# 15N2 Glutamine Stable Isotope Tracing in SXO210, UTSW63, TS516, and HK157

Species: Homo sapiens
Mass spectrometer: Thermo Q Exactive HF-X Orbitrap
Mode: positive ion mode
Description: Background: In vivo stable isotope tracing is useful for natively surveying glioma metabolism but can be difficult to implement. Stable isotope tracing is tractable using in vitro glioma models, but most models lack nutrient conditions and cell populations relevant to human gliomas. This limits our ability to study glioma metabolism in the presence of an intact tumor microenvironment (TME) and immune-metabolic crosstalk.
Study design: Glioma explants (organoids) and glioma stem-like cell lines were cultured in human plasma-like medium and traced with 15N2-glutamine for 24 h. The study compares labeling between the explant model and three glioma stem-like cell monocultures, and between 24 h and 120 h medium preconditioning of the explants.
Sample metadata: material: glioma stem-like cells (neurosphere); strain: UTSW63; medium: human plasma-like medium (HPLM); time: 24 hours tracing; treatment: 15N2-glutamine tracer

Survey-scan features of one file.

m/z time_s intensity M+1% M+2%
677.066 528 4.3e4 - -
514.084 528 4.2e4 - -
207.158 528 3.5e4 - -
85.076 528 3.2e4 - -
334.082 528 2.9e4 - -
79.263 528 2.9e4 - -
141.065 528 2.1e4 - -
550.071 530 2.9e5 17 -
528.089 530 2.8e5 21 -
136.061 530 2.0e5 - -
572.054 530 8.7e4 - -
212.052 530 4.9e4 - -
564.059 530 4.5e4 - -
158.044 530 3.9e4 - -
136.048 531 2.5e5 - -
152.022 531 2.2e5 - -
566.045 531 1.6e5 - -
213.039 531 1.4e5 - -
312.001 531 1.4e5 - -
106.106 531 1.1e5 - -
176.055 531 1.1e5 - -
194.102 531 9.8e4 - -
588.027 531 9.0e4 - -
134.044 531 8.8e4 - -
293.990 531 7.5e4 - -
245.112 531 7.4e4 - -
739.125 531 7.1e4 - -
275.951 531 6.8e4 - -
194.032 531 6.0e4 - -
505.025 531 5.7e4 - -
89.079 531 5.7e4 - -
262.139 531 5.5e4 - -
106.080 531 5.3e4 - -
164.929 531 5.3e4 - -
276.154 531 5.2e4 - -
761.106 531 4.9e4 - -
375.042 531 3.8e4 - -
88.039 531 3.2e4 - -
231.987 532 2.9e5 - -
290.019 532 2.3e5 - -
210.133 532 2.2e5 - -
403.130 532 1.4e5 - -
245.056 532 1.1e5 - -
335.072 532 9.8e4 - -
195.016 532 9.6e4 - -
106.088 532 9.6e4 - -
353.061 532 8.2e4 - -
251.996 532 7.9e4 - -
467.041 532 7.6e4 - -
461.033 532 7.4e4 - -
259.977 532 6.8e4 - -
117.102 532 6.4e4 - -
327.975 532 6.2e4 - -
345.086 532 5.6e4 - -
304.160 532 5.0e4 - -
129.065 532 5.0e4 - -
123.979 532 4.8e4 - -
610.008 532 4.0e4 - -
290.268 532 4.0e4 - -
656.091 532 3.4e4 - -
179.048 532 3.4e4 - -
255.968 532 3.2e4 - -
331.152 532 2.9e4 - -
194.997 532 2.1e4 - -
819.121 533 9.7e4 - -
224.834 533 9.5e4 - -
423.130 533 7.8e4 - -
638.025 533 7.1e4 - -
760.582 533 6.9e4 - -
177.086 533 6.0e4 - -
879.059 533 5.6e4 - -
72.081 533 5.3e4 - -
257.041 533 5.1e4 - -
300.859 533 4.1e4 - -
213.094 533 3.0e4 - -
841.104 534 1.9e5 - -
447.065 534 1.6e5 - -
616.043 534 1.4e5 - -
261.030 534 1.3e5 - -
132.065 534 1.2e5 - -
863.085 534 1.1e5 - -
235.092 534 8.0e4 - -
180.086 534 8.0e4 - -
310.200 534 6.9e4 - -
857.077 534 6.9e4 - -
226.179 534 6.6e4 - -
269.943 534 6.3e4 - -
134.027 534 6.1e4 - -
191.065 534 5.6e4 - -
229.021 534 5.6e4 - -
117.065 534 5.0e4 - -
214.031 534 4.7e4 - -
392.982 534 4.4e4 - -
138.066 534 4.2e4 - -
338.340 534 4.0e4 - -
239.105 534 3.6e4 - -
77.623 534 3.3e4 - -
105.074 534 2.3e4 - -
262.049 535 1.8e5 - -
346.040 535 1.4e5 - -
